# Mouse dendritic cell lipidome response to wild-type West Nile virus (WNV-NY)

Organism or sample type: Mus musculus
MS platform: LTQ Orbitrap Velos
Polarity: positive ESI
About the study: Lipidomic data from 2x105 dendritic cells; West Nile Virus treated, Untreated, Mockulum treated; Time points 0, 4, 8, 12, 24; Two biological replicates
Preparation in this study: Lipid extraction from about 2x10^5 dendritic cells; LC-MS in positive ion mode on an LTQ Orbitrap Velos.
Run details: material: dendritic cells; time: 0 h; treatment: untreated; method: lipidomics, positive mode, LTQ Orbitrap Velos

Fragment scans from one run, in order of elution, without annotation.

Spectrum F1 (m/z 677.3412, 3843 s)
strong (>30%): 536.598 621.315 659.782
medium (5-30%): 213.241 216.963 308.314 309.303 365.348 421.404 449.511 463.393 483.373 533.543 535.479 549.617 587.466 603.671 605.755 617.475 631.670 641.372 645.772 658.744 660.715
weak (<5%): 548.766 619.819 622.361 668.998

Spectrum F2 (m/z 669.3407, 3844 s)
strong (>30%): 295.277 340.050 652.400
medium (5-30%): 283.352 311.350 312.347 623.413 624.365 650.753 651.762
weak (<5%): 296.232 524.657 639.678

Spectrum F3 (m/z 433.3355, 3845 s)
strong (>30%): 127.089 141.153 275.074 289.107 307.270 320.921 323.045 377.165 415.439 416.374
medium (5-30%): 99.127 109.113 149.016 279.288 293.160 319.156 331.312 361.295 398.415 414.446
weak (<5%): 123.112 151.123 167.065 171.193 378.158 387.430 389.444 397.431

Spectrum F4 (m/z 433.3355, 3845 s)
strong (>30%): 127.079 141.043 275.097 289.130 377.138 415.390
medium (5-30%): 99.078 148.965 279.023 293.158 307.261 320.989 322.940 405.277 414.408 416.426
weak (<5%): 137.047 171.171 233.237 287.825 345.345 378.177 398.414

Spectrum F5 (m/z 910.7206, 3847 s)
strong (>30%): 283.306 853.684
medium (5-30%): 269.251 311.270 328.053 377.248 399.450 474.096 522.522 624.657 650.535 679.615 707.562 720.829 724.463 736.570 763.743 794.046 826.026 851.003 854.853 871.398 874.978 875.835 891.801 892.793 893.926 894.626

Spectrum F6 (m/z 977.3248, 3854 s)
strong (>30%): 743.576 921.605 958.841 959.901
medium (5-30%): 315.342 541.722 545.557 549.509 563.731 655.664 677.713 709.376 713.353 759.006 815.950 824.624 828.913 834.912 837.474 882.199 892.201 893.709 897.059 917.274 917.875 923.695 934.420 945.786

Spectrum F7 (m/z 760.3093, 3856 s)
strong (>30%): 314.308 760.309
medium (5-30%): 184.075
weak (<5%): 508.025

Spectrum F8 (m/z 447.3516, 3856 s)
strong (>30%): 85.109 141.081 289.113 307.180
medium (5-30%): 149.056 288.272
weak (<5%): 429.379

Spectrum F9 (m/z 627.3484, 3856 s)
strong (>30%): 365.116 459.159 515.222
medium (5-30%): 309.053 366.888 367.150 403.095 450.983

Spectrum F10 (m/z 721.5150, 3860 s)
strong (>30%): 184.031
medium (5-30%): 185.095 397.344 580.616 703.603
weak (<5%): 664.125

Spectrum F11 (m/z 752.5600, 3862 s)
strong (>30%): 364.280 365.270 366.296 388.325 389.338 390.328 391.310 392.312 611.616 734.683
medium (5-30%): 361.306 362.322 363.351 387.333 717.562 735.743
weak (<5%): 665.607 694.559 734.057

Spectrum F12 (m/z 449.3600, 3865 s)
strong (>30%): 141.121 290.196 291.164 431.461
medium (5-30%): 142.102 143.146 149.025 184.195 185.148 289.147 308.269 309.185 413.452 421.501 432.437
weak (<5%): 97.105 109.112 123.064 151.126 193.136 197.167 225.183 253.100 307.247 319.387 389.358 393.344 399.464
